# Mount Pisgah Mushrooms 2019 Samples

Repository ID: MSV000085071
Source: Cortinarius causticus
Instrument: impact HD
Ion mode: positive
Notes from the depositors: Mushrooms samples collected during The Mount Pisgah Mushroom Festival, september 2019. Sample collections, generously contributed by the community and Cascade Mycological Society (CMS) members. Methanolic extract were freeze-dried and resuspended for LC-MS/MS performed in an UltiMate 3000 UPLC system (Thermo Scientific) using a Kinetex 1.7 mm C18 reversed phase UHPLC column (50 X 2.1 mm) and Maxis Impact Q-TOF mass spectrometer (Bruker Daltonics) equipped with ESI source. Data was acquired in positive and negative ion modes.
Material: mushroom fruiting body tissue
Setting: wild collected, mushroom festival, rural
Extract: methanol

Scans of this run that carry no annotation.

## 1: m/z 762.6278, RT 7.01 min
144.0786 <1%>
162.0912 <1%>
184.0539 <4%>
185.0579 <1%>
236.1338 <10%>
237.1368 <1%>
239.2216 <1%>
263.2236 <1%>
313.2635 <1%>
337.2645 <1%>
350.2607 <1%>
480.3649 <4%>
481.3682 <1%>
482.3800 <5%>
483.3840 <1%>
498.3760 <15%>
499.3793 <4%>
500.3913 <31%>
501.3954 <10%>
502.4025 <3%>
575.5024 <16%>
576.5058 <7%>
577.5093 <1%>
671.5247 <1%>
672.5272 <5%>
673.5376 <4%>
674.5420 <2%>
685.5595 <1%>
759.5949 <4%>
760.6075 <5%>
762.6276 <100%>

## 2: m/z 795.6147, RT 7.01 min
146.9603 <1%>
184.0540 <5%>
236.1343 <1%>
474.3747 <2%>
475.3845 <1%>
485.3575 <2%>
498.3753 <1%>
500.3921 <1%>
515.3682 <22%>
516.3707 <7%>
517.3768 <1%>
538.3777 <1%>
575.5058 <1%>
621.4868 <1%>
736.6111 <15%>
737.6132 <7%>
738.6230 <5%>
739.6268 <2%>
745.4748 <1%>
782.5668 <1%>
792.6049 <1%>
792.6755 <1%>
793.5986 <1%>
793.6689 <1%>
795.6142 <100%>

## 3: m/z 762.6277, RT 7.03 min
144.0789 <1%>
162.0914 <1%>
184.0538 <4%>
236.1337 <10%>
237.1367 <1%>
239.2226 <1%>
263.2228 <1%>
313.2635 <1%>
480.3649 <4%>
481.3682 <1%>
482.3798 <4%>
483.3833 <1%>
498.3761 <15%>
499.3794 <5%>
500.3916 <31%>
501.3947 <9%>
502.4015 <3%>
575.5021 <14%>
576.5066 <6%>
577.5089 <1%>
601.5167 <1%>
671.5223 <1%>
672.5267 <5%>
673.5356 <4%>
674.5417 <1%>
685.5577 <1%>
686.5674 <1%>
759.5950 <4%>
760.6083 <5%>
762.6272 <100%>

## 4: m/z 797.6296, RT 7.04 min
184.0534 <4%>
474.3749 <3%>
485.3560 <9%>
486.3581 <3%>
515.3680 <100%>
516.3717 <31%>
517.3741 <6%>
736.6106 <15%>
737.6137 <8%>
738.6249 <5%>
795.6143 <17%>
797.6301 <76%>

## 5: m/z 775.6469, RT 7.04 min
107.0588 <22%>
109.0747 <21%>
119.0596 <16%>
121.0769 <23%>
131.0612 <13%>
133.0770 <18%>
135.0925 <19%>
145.0777 <15%>
147.0938 <29%>
149.1101 <17%>
159.0959 <26%>
161.1104 <35%>
163.1271 <15%>
165.1062 <17%>
171.0956 <15%>
173.1124 <17%>
175.1279 <26%>
177.1436 <14%>
184.0533 <100%>
187.1283 <21%>
189.1446 <15%>
193.1403 <15%>
205.1414 <16%>
215.1616 <17%>
229.1794 <13%>
233.1733 <14%>
247.1900 <14%>
353.2735 <15%>
421.3402 <45%>
422.3430 <16%>
439.3517 <69%>
440.3549 <24%>
457.3622 <21%>
758.5942 <40%>
759.5965 <17%>
772.6122 <13%>

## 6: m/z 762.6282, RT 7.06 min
144.0794 <1%>
162.0917 <1%>
184.0538 <4%>
236.1341 <10%>
237.1376 <1%>
239.2225 <1%>
313.2634 <1%>
350.2593 <1%>
480.3648 <4%>
481.3678 <1%>
482.3797 <5%>
483.3832 <1%>
498.3759 <15%>
499.3789 <5%>
500.3918 <31%>
501.3951 <9%>
502.4012 <3%>
575.5027 <14%>
576.5052 <6%>
577.5091 <1%>
601.5179 <1%>
671.5221 <1%>
672.5282 <6%>
673.5369 <4%>
674.5423 <2%>
685.5590 <1%>
686.5695 <1%>
759.5958 <4%>
760.6082 <5%>
762.6278 <100%>

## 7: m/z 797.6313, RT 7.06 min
124.0146 <2%>
146.9597 <6%>
184.0541 <25%>
236.1334 <6%>
303.2171 <2%>
456.3647 <3%>
474.3751 <24%>
475.3789 <6%>
480.3616 <2%>
485.3569 <4%>
486.3633 <2%>
498.3750 <9%>
499.3789 <3%>
500.3945 <2%>
515.3689 <69%>
516.3716 <21%>
517.3771 <6%>
538.3728 <6%>
575.5041 <3%>
615.4982 <3%>
621.4815 <3%>
622.4966 <3%>
711.5092 <3%>
713.5246 <4%>
736.6121 <100%>
737.6143 <55%>
738.6245 <37%>
739.6284 <13%>
740.6304 <3%>
745.4793 <3%>
762.6241 <3%>
776.6037 <3%>
779.6210 <2%>
794.6895 <3%>
795.6173 <12%>
797.6298 <53%>

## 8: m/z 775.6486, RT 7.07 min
81.0394 <3%>
86.0672 <3%>
124.9731 <3%>
133.0765 <3%>
135.0922 <3%>
146.9595 <16%>
159.0943 <3%>
184.0543 <88%>
189.1452 <3%>
236.1374 <4%>
439.3501 <3%>
496.3526 <5%>
498.3785 <6%>
500.3886 <3%>
512.3542 <3%>
515.3740 <15%>
516.3718 <13%>
517.3809 <4%>
575.5015 <7%>
589.4878 <6%>
595.4709 <4%>
597.4863 <8%>
685.5063 <3%>
687.4982 <8%>
688.4979 <5%>
689.5098 <3%>
719.4724 <4%>
721.4771 <8%>
739.4382 <4%>
758.5959 <25%>
759.5976 <16%>
760.6113 <8%>
762.6356 <3%>
771.6163 <20%>
772.6178 <100%>
773.6205 <25%>

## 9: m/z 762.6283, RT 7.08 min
144.0792 <1%>
162.0923 <1%>
184.0542 <3%>
236.1339 <10%>
237.1378 <1%>
239.2224 <1%>
337.2643 <1%>
480.3654 <4%>
481.3690 <1%>
482.3800 <5%>
483.3845 <1%>
498.3763 <15%>
499.3800 <5%>
500.3923 <31%>
501.3960 <9%>
502.4022 <3%>
575.5031 <12%>
576.5062 <5%>
577.5085 <1%>
601.5192 <1%>
671.5253 <1%>
672.5276 <5%>
673.5372 <4%>
674.5413 <1%>
685.5584 <1%>
686.5684 <1%>
759.5970 <4%>
760.6088 <5%>
762.6284 <100%>

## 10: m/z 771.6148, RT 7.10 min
86.0308 <4%>
145.0777 <5%>
163.1285 <6%>
184.0547 <45%>
236.1310 <14%>
291.2597 <8%>
334.2971 <6%>
474.3747 <21%>
475.3754 <12%>
498.3712 <9%>
512.3586 <12%>
513.3508 <5%>
515.3668 <23%>
516.3768 <7%>
575.4972 <4%>
589.4883 <13%>
601.5178 <6%>
627.5366 <64%>
628.5383 <35%>
629.5446 <7%>
687.4980 <27%>
734.5963 <11%>
735.6008 <6%>
736.6080 <7%>
739.4365 <6%>
750.5934 <27%>
751.5909 <15%>
752.5949 <5%>
753.6234 <5%>
758.5932 <19%>
767.6545 <5%>
768.5980 <15%>
769.5060 <6%>
769.5536 <5%>
769.6111 <9%>
771.6138 <100%>

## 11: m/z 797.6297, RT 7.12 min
123.0301 <1%>
124.0139 <1%>
146.9594 <1%>
184.0538 <4%>
185.0558 <1%>
223.9570 <1%>
236.1330 <2%>
456.3651 <1%>
474.3744 <5%>
475.3760 <1%>
480.3650 <1%>
498.3771 <2%>
500.3970 <1%>
502.4069 <1%>
513.3583 <1%>
515.3687 <21%>
516.3710 <5%>
517.3829 <1%>
538.3668 <1%>
621.4871 <1%>
709.5092 <1%>
713.5098 <1%>
736.6115 <27%>
737.6155 <15%>
738.6251 <9%>
739.6305 <3%>
740.6352 <1%>
760.6180 <1%>
762.6187 <1%>
776.6042 <1%>
793.6916 <1%>
794.6008 <1%>
795.6118 <3%>
797.6309 <100%>

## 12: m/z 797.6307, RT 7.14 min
124.0145 <6%>
133.0761 <2%>
146.9584 <3%>
184.0549 <16%>
236.1322 <3%>
456.3613 <2%>
474.3747 <18%>
475.3785 <4%>
476.3797 <2%>
480.3638 <2%>
498.3753 <7%>
499.3851 <2%>
500.3971 <4%>
502.4030 <2%>
515.3676 <25%>
516.3737 <10%>
575.5004 <2%>
599.4963 <2%>
621.4839 <3%>
709.5031 <2%>
713.5167 <3%>
736.6125 <79%>
737.6147 <48%>
738.6243 <31%>
739.6302 <8%>
740.6387 <2%>
760.6157 <2%>
762.6253 <3%>
776.6076 <2%>
782.5723 <2%>
793.5892 <2%>
794.6033 <7%>
795.6202 <9%>
797.6296 <100%>

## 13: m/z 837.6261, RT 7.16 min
83.0547 <1%>
104.0789 <1%>
184.0544 <1%>
276.2539 <2%>
497.3549 <2%>
498.3703 <1%>
500.3846 <1%>
527.3641 <2%>
557.3776 <31%>
558.3823 <9%>
559.3862 <1%>
572.4894 <2%>
573.4913 <1%>
574.4911 <1%>
575.5017 <2%>
642.6324 <1%>
660.6246 <1%>
734.6023 <1%>
735.5970 <1%>
736.6090 <4%>
737.6204 <2%>
738.6094 <1%>
754.5364 <1%>
755.6082 <1%>
762.6255 <3%>
763.6274 <3%>
764.6503 <1%>
777.6049 <3%>
778.6138 <2%>
779.6034 <1%>
784.5964 <1%>
834.6110 <2%>
834.7189 <7%>
835.6202 <2%>
835.7255 <5%>
837.6253 <100%>

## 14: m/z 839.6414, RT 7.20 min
184.0551 <21%>
259.2296 <9%>
266.0615 <6%>
276.2563 <66%>
277.2597 <15%>
294.2640 <6%>
384.3712 <7%>
474.3709 <10%>
480.4366 <13%>
527.3701 <8%>
557.3823 <100%>
558.3834 <37%>
559.3871 <11%>
575.5079 <6%>
642.6194 <22%>
643.6199 <8%>
644.6336 <7%>
660.6284 <14%>
704.6234 <8%>
734.6018 <7%>
735.6002 <7%>
736.6116 <30%>
737.6127 <17%>
738.6140 <6%>
755.6138 <10%>
762.6169 <7%>
763.6265 <6%>
784.6082 <6%>
822.6891 <9%>
823.6931 <8%>
835.7210 <5%>
836.6166 <6%>
836.6757 <7%>
836.7308 <10%>
837.6190 <17%>
839.6414 <75%>

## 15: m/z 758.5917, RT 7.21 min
144.0786 <5%>
162.0912 <3%>
184.0542 <30%>
236.1337 <31%>
237.1375 <3%>
393.2921 <2%>
415.2766 <2%>
480.3633 <14%>
481.3685 <3%>
482.3806 <15%>
483.3841 <4%>
498.3755 <50%>
499.3786 <11%>
500.3915 <100%>
501.3949 <23%>
502.4018 <2%>
575.5020 <28%>
576.5054 <10%>
601.5168 <4%>
671.5233 <53%>
672.5272 <25%>
673.5362 <15%>
674.5406 <5%>
684.5558 <9%>
685.5591 <4%>
686.5683 <3%>
758.5932 <36%>

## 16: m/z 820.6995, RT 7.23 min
120.9395 <2%>
124.0157 <2%>
144.0778 <2%>
184.0535 <7%>
236.1368 <9%>
263.2236 <2%>
276.2520 <2%>
474.3861 <2%>
480.3667 <5%>
482.3860 <2%>
498.3728 <13%>
499.3796 <4%>
500.3900 <8%>
501.3971 <4%>
540.4537 <2%>
556.4619 <3%>
557.4579 <2%>
558.4708 <19%>
559.4711 <7%>
575.5024 <8%>
576.5014 <4%>
671.5238 <2%>
736.6062 <12%>
737.6245 <4%>
738.6264 <4%>
758.5936 <5%>
759.5962 <3%>
760.6038 <5%>
761.4557 <3%>
762.6265 <72%>
763.6291 <34%>
764.6318 <14%>
765.6356 <2%>
817.6654 <2%>
818.6875 <22%>
820.7066 <100%>

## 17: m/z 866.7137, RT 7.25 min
109.0749 <3%>
146.9616 <3%>
247.2274 <7%>
259.2287 <23%>
260.2288 <4%>
276.2557 <100%>
277.2581 <23%>
294.2674 <13%>
410.3954 <12%>
448.4055 <5%>
476.4420 <4%>
506.4519 <11%>
507.4518 <7%>
597.4833 <4%>
656.6353 <4%>
668.6356 <40%>
669.6363 <29%>
670.6504 <10%>
671.6482 <4%>
686.6475 <25%>
687.6523 <12%>
688.6570 <3%>
695.4609 <5%>
736.6087 <10%>
737.6199 <11%>
738.6199 <6%>
762.6329 <4%>
804.5613 <5%>
805.5613 <5%>
846.7127 <3%>
848.7064 <13%>
849.7028 <13%>
850.7023 <5%>
862.6777 <22%>
863.6827 <54%>
864.6810 <22%>

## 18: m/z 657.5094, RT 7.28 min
95.0564 <8%>
135.0939 <7%>
179.1226 <13%>
205.1396 <8%>
236.1351 <6%>
252.2556 <10%>
254.2343 <12%>
264.2544 <32%>
265.2416 <16%>
268.2491 <7%>
272.2424 <5%>
275.2235 <13%>
282.2657 <100%>
283.2722 <19%>
286.2671 <7%>
300.2779 <35%>
301.2822 <6%>
303.2204 <92%>
304.2252 <18%>
305.2383 <10%>
318.2907 <7%>
337.2642 <19%>
356.3408 <8%>
357.3437 <6%>
359.2522 <5%>
377.2611 <13%>
378.2619 <7%>
395.2737 <6%>
620.5966 <23%>
621.6003 <12%>
638.6084 <87%>
639.6133 <31%>
640.6199 <6%>
654.4824 <11%>
655.5002 <14%>
657.5072 <58%>

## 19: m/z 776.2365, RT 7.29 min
73.0163 <6%>
146.9583 <5%>
149.0220 <7%>
167.0339 <7%>
184.0538 <82%>
223.0468 <36%>
224.0491 <5%>
225.0285 <11%>
266.9854 <8%>
281.0378 <14%>
284.9971 <20%>
297.0685 <12%>
299.0502 <42%>
300.0497 <12%>
301.0465 <6%>
341.0081 <14%>
342.0137 <4%>
355.0610 <100%>
356.0622 <32%>
357.0587 <17%>
358.0563 <5%>
359.0199 <37%>
360.0218 <12%>
361.0181 <5%>
371.0934 <30%>
372.0951 <10%>
373.0887 <10%>
429.0828 <22%>
430.0813 <11%>
431.0789 <5%>
445.1143 <6%>
687.5000 <5%>
704.6177 <6%>
772.6147 <24%>
773.6201 <10%>
774.5883 <11%>

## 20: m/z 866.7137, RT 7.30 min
123.0910 <3%>
147.0926 <3%>
259.2283 <17%>
264.2593 <3%>
276.2556 <74%>
277.2588 <16%>
294.2668 <9%>
295.2700 <3%>
410.3924 <9%>
411.3987 <3%>
448.4145 <5%>
506.4572 <9%>
507.4604 <4%>
575.5051 <4%>
656.6348 <3%>
668.6357 <27%>
669.6385 <22%>
670.6471 <12%>
671.6483 <4%>
686.6439 <21%>
687.6448 <7%>
688.6523 <4%>
704.6264 <3%>
736.6088 <7%>
737.6090 <7%>
738.6245 <8%>
762.6179 <5%>
804.5611 <5%>
805.5634 <3%>
845.7064 <3%>
846.7231 <3%>
848.6994 <13%>
849.7020 <9%>
862.6781 <41%>
863.6815 <100%>
864.6857 <31%>

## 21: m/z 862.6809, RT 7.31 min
133.0748 <2%>
259.2279 <4%>
260.2360 <1%>
276.2547 <19%>
277.2564 <4%>
294.2681 <2%>
410.3965 <3%>
448.4158 <1%>
452.4135 <1%>
474.3774 <1%>
476.4440 <2%>
498.3737 <1%>
506.4551 <3%>
575.4971 <1%>
597.4929 <3%>
668.6385 <8%>
669.6401 <3%>
670.6483 <3%>
671.6506 <1%>
686.6481 <5%>
687.6483 <2%>
717.4532 <1%>
736.6091 <8%>
737.6112 <5%>
738.6231 <2%>
762.6257 <2%>
763.6253 <1%>
804.5517 <4%>
844.7053 <2%>
845.7215 <2%>
848.6967 <5%>
849.6973 <2%>
859.5169 <3%>
860.5352 <3%>
860.7035 <2%>
862.6785 <100%>

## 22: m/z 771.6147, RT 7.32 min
121.0770 <1%>
144.0814 <1%>
161.1100 <1%>
163.1275 <1%>
184.0520 <1%>
223.0477 <2%>
225.0223 <1%>
236.1332 <1%>
281.0423 <1%>
284.9985 <1%>
299.0493 <2%>
341.0164 <1%>
355.0596 <4%>
356.0609 <1%>
359.0203 <2%>
371.0927 <1%>
429.0804 <2%>
456.3631 <1%>
474.3694 <3%>
475.3805 <1%>
512.3535 <1%>
627.5364 <1%>
687.4960 <1%>
688.5098 <1%>
703.6006 <1%>
704.6165 <6%>
705.6247 <2%>
734.5970 <2%>
735.5953 <1%>
750.5834 <2%>
751.5940 <1%>
768.5892 <1%>
768.6559 <1%>
769.5551 <1%>
769.6013 <1%>
771.6144 <100%>

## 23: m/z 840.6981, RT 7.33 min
107.0596 <2%>
133.0774 <3%>
147.0944 <3%>
247.2240 <3%>
259.2280 <23%>
260.2299 <4%>
264.2548 <2%>
276.2554 <100%>
277.2582 <20%>
278.2600 <4%>
294.2682 <12%>
366.3637 <3%>
384.3778 <19%>
385.3804 <6%>
422.3943 <2%>
450.4261 <6%>
462.4273 <3%>
480.4388 <16%>
481.4401 <6%>
555.3651 <2%>
630.6172 <5%>
642.6188 <39%>
643.6222 <21%>
644.6309 <12%>
645.6404 <3%>
660.6294 <24%>
661.6338 <11%>
662.6371 <4%>
704.6160 <4%>
736.6080 <5%>
737.6124 <2%>
755.6152 <4%>
784.6119 <3%>
822.6889 <18%>
823.6859 <12%>
838.6451 <3%>

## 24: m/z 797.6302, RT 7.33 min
132.0786 <1%>
184.0526 <2%>
236.1332 <2%>
474.3759 <3%>
475.3799 <2%>
498.3740 <2%>
499.3899 <1%>
500.3894 <2%>
513.3552 <1%>
515.3721 <1%>
575.5010 <1%>
621.4878 <1%>
709.4952 <1%>
713.5079 <1%>
736.6107 <18%>
737.6158 <10%>
738.6257 <7%>
739.6332 <2%>
740.6221 <1%>
760.6011 <1%>
761.6196 <1%>
762.6276 <1%>
776.6073 <1%>
777.6124 <1%>
778.6182 <1%>
794.6106 <1%>
795.6109 <1%>
797.6296 <100%>

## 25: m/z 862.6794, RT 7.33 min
104.0798 <1%>
147.0927 <1%>
175.1306 <1%>
259.2274 <3%>
276.2564 <10%>
277.2604 <3%>
294.2643 <1%>
410.3895 <2%>
421.3436 <1%>
474.3778 <1%>
506.4492 <1%>
621.4805 <2%>
668.6329 <7%>
669.6365 <2%>
670.6425 <2%>
686.6460 <3%>
696.4553 <1%>
736.6116 <9%>
737.6191 <3%>
738.6202 <2%>
739.6329 <1%>
760.6167 <1%>
762.6301 <2%>
797.6309 <2%>
798.6253 <1%>
804.5598 <2%>
844.7117 <2%>
845.7172 <1%>
848.6977 <2%>
849.7029 <1%>
859.5267 <3%>
859.6250 <1%>
859.6649 <1%>
860.5280 <3%>
860.6968 <1%>
862.6788 <100%>

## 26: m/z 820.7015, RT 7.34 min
119.0602 <4%>
147.0930 <6%>
149.1111 <5%>
159.0935 <5%>
161.1126 <4%>
163.1342 <4%>
165.1083 <4%>
175.1281 <4%>
177.1418 <5%>
184.0546 <8%>
187.1285 <6%>
215.1628 <7%>
236.1351 <13%>
276.2567 <12%>
421.3407 <11%>
480.3650 <9%>
498.3753 <23%>
499.3779 <9%>
500.3883 <13%>
558.4726 <24%>
559.4736 <16%>
575.5020 <8%>
576.5052 <4%>
642.6270 <5%>
703.6050 <11%>
704.6061 <9%>
736.6103 <20%>
737.6070 <9%>
738.6234 <7%>
758.5926 <7%>
762.6261 <87%>
763.6310 <51%>
764.6394 <15%>
765.6445 <5%>
818.6913 <30%>
820.7058 <100%>

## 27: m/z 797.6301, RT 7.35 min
184.0532 <1%>
236.1344 <1%>
474.3763 <3%>
475.3773 <1%>
498.3780 <1%>
500.3936 <1%>
736.6089 <8%>
737.6152 <5%>
738.6227 <3%>
739.6288 <1%>
795.6217 <1%>
797.6303 <100%>

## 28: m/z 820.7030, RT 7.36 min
121.0750 <5%>
161.1104 <4%>
173.1123 <6%>
175.1286 <4%>
184.0561 <4%>
189.1439 <5%>
215.1591 <4%>
236.1333 <9%>
276.2586 <8%>
421.3419 <9%>
422.3412 <3%>
480.3658 <5%>
481.3684 <4%>
498.3767 <18%>
499.3801 <6%>
500.3922 <9%>
501.3964 <3%>
556.4570 <5%>
558.4692 <26%>
559.4776 <8%>
576.5032 <7%>
672.5183 <3%>
685.5953 <4%>
703.6032 <11%>
704.6090 <6%>
721.6194 <5%>
736.6135 <12%>
737.6083 <4%>
738.6249 <5%>
758.5867 <5%>
762.6270 <83%>
763.6267 <43%>
764.6411 <13%>
765.6351 <7%>
818.6867 <19%>
820.7057 <100%>

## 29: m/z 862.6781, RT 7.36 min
123.0931 <1%>
184.0495 <1%>
247.2304 <1%>
259.2271 <2%>
276.2563 <7%>
277.2586 <1%>
294.2686 <1%>
410.3900 <1%>
506.4600 <1%>
586.5072 <1%>
597.4827 <1%>
598.4797 <1%>
668.6384 <2%>
669.6344 <1%>
670.6488 <1%>
686.6440 <2%>
687.6445 <1%>
695.4646 <2%>
717.4560 <1%>
736.6121 <6%>
737.6111 <3%>
738.6263 <1%>
760.6129 <2%>
762.6265 <3%>
797.6320 <4%>
798.6366 <1%>
799.6429 <1%>
804.5427 <1%>
805.5668 <1%>
844.7006 <2%>
848.7094 <1%>
849.7161 <1%>
859.5216 <2%>
860.5380 <1%>
860.6911 <2%>
862.6782 <100%>

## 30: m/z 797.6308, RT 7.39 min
109.0735 <2%>
124.0153 <3%>
132.0793 <2%>
184.0545 <12%>
236.1327 <8%>
456.3624 <3%>
474.3762 <20%>
475.3792 <5%>
476.3754 <3%>
482.3759 <2%>
498.3742 <8%>
499.3744 <4%>
500.3907 <5%>
501.3913 <3%>
502.4070 <3%>
516.3703 <2%>
538.3708 <2%>
709.4988 <2%>
713.5188 <6%>
736.6112 <100%>
737.6141 <60%>
738.6196 <38%>
739.6333 <10%>
740.6398 <2%>
760.6144 <4%>
762.6377 <2%>
765.4482 <3%>
776.6147 <4%>
777.6061 <2%>
778.6185 <5%>
779.6284 <2%>
794.6085 <3%>
794.6971 <3%>
795.6169 <11%>
797.6317 <53%>

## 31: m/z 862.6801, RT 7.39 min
146.9597 <1%>
259.2264 <1%>
276.2552 <4%>
410.3989 <1%>
474.3738 <1%>
515.3710 <1%>
575.5005 <1%>
576.5031 <1%>
597.4883 <2%>
621.4894 <2%>
668.6379 <1%>
669.6292 <1%>
686.6500 <1%>
687.6422 <1%>
695.4620 <1%>
696.4681 <1%>
717.4448 <1%>
718.4599 <1%>
736.6107 <5%>
737.6140 <3%>
738.6145 <1%>
745.4824 <1%>
760.6182 <1%>
762.6342 <1%>
763.6308 <1%>
804.5538 <2%>
805.5601 <1%>
806.5646 <1%>
844.7020 <1%>
845.7217 <1%>
848.6985 <1%>
859.5214 <2%>
859.6379 <2%>
860.5460 <2%>
860.6580 <2%>
862.6797 <100%>

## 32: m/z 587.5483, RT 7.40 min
533.3856 <1%>
585.3552 <1%>
585.4520 <1%>
587.5483 <100%>

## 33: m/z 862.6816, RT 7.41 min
146.9566 <1%>
276.2552 <3%>
277.2593 <1%>
474.3714 <1%>
498.3878 <1%>
506.4487 <1%>
575.5067 <1%>
576.5004 <1%>
587.5437 <1%>
597.4828 <2%>
598.4857 <1%>
599.5250 <1%>
621.4903 <1%>
669.6356 <1%>
695.4648 <2%>
717.4474 <1%>
736.6143 <5%>
737.6209 <3%>
738.6199 <2%>
739.4280 <1%>
745.4756 <1%>
760.6108 <1%>
762.6209 <2%>
764.6287 <1%>
804.5579 <2%>
805.5590 <2%>
806.5634 <1%>
844.7023 <1%>
845.7169 <1%>
858.4982 <1%>
859.5211 <4%>
859.6315 <1%>
859.6857 <1%>
860.5405 <2%>
860.6518 <1%>
862.6792 <100%>

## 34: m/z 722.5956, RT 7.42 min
84.0513 <8%>
95.0564 <4%>
97.0748 <5%>
102.0273 <8%>
120.9405 <11%>
121.0771 <3%>
123.0937 <3%>
130.0621 <22%>
131.0631 <3%>
222.1180 <17%>
263.2229 <7%>
439.2128 <5%>
460.3592 <49%>
461.3622 <18%>
484.3601 <21%>
485.3679 <11%>
486.3651 <4%>
551.3288 <4%>
575.5015 <5%>
599.5005 <11%>
600.5068 <7%>
601.5154 <33%>
602.5168 <11%>
603.5286 <4%>
621.4843 <19%>
622.4893 <11%>
623.5014 <52%>
624.5025 <27%>
625.5042 <5%>
663.4578 <5%>
676.5917 <7%>
685.4351 <5%>
719.4631 <13%>
720.4713 <5%>
720.5718 <4%>
722.5961 <100%>

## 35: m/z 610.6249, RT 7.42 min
135.0942 <3%>
281.2815 <35%>
282.2675 <91%>
283.2693 <20%>
284.2740 <2%>
295.1447 <2%>
299.2936 <43%>
300.2938 <8%>
309.3157 <28%>
310.2998 <100%>
311.3027 <21%>
312.3068 <3%>
327.3261 <43%>
328.3287 <18%>
446.2145 <2%>
565.5645 <41%>
566.5659 <18%>
567.5741 <2%>

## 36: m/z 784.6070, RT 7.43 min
184.0540 <100%>
185.0571 <6%>
207.9806 <4%>
697.5402 <22%>
698.5443 <10%>
699.5489 <4%>
710.5710 <4%>
782.5729 <6%>
784.6092 <16%>

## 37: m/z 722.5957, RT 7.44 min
81.0402 <7%>
84.0506 <11%>
95.0577 <6%>
102.0274 <6%>
109.0730 <5%>
120.9407 <19%>
130.0611 <22%>
149.1116 <4%>
222.1184 <20%>
263.2254 <6%>
265.2377 <7%>
438.3547 <5%>
442.3520 <6%>
458.3409 <5%>
460.3603 <45%>
461.3646 <10%>
484.3592 <28%>
485.3645 <10%>
599.5079 <12%>
600.5042 <5%>
601.5201 <47%>
602.5252 <18%>
603.5294 <5%>
621.4876 <21%>
622.4872 <9%>
623.4998 <57%>
624.5081 <21%>
625.5128 <6%>
661.4381 <6%>
676.5955 <4%>
679.4588 <5%>
685.4377 <10%>
719.4554 <20%>
720.4626 <9%>
720.5863 <5%>
722.5945 <100%>

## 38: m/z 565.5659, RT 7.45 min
137.0351 <2%>
281.2845 <20%>
282.2674 <82%>
283.2705 <17%>
299.2942 <24%>
300.3006 <11%>
309.3172 <18%>
310.3001 <100%>
311.3038 <19%>
312.3042 <3%>
327.3239 <18%>
328.3233 <7%>
365.1035 <2%>
563.3679 <4%>
565.5656 <6%>

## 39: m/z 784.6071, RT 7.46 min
184.0540 <100%>
185.0575 <6%>
207.9808 <4%>
697.5396 <24%>
698.5428 <12%>
699.5486 <3%>
710.5719 <4%>
782.5746 <7%>
784.6083 <17%>

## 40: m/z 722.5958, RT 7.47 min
84.0516 <9%>
95.0574 <5%>
120.9397 <18%>
123.0936 <5%>
130.0621 <32%>
222.1174 <16%>
414.3513 <5%>
438.3523 <5%>
439.2131 <5%>
460.3594 <47%>
461.3629 <17%>
484.3581 <35%>
485.3575 <9%>
495.2621 <5%>
549.3174 <7%>
599.5018 <14%>
600.5029 <6%>
601.5202 <44%>
602.5178 <17%>
605.3826 <9%>
607.3914 <6%>
621.4866 <16%>
622.4914 <15%>
623.3882 <6%>
623.4991 <61%>
624.5006 <17%>
625.5115 <10%>
661.4414 <7%>
662.4409 <6%>
676.5869 <8%>
679.4490 <11%>
680.4543 <6%>
685.4371 <13%>
719.4623 <11%>
720.6114 <5%>
722.5958 <100%>
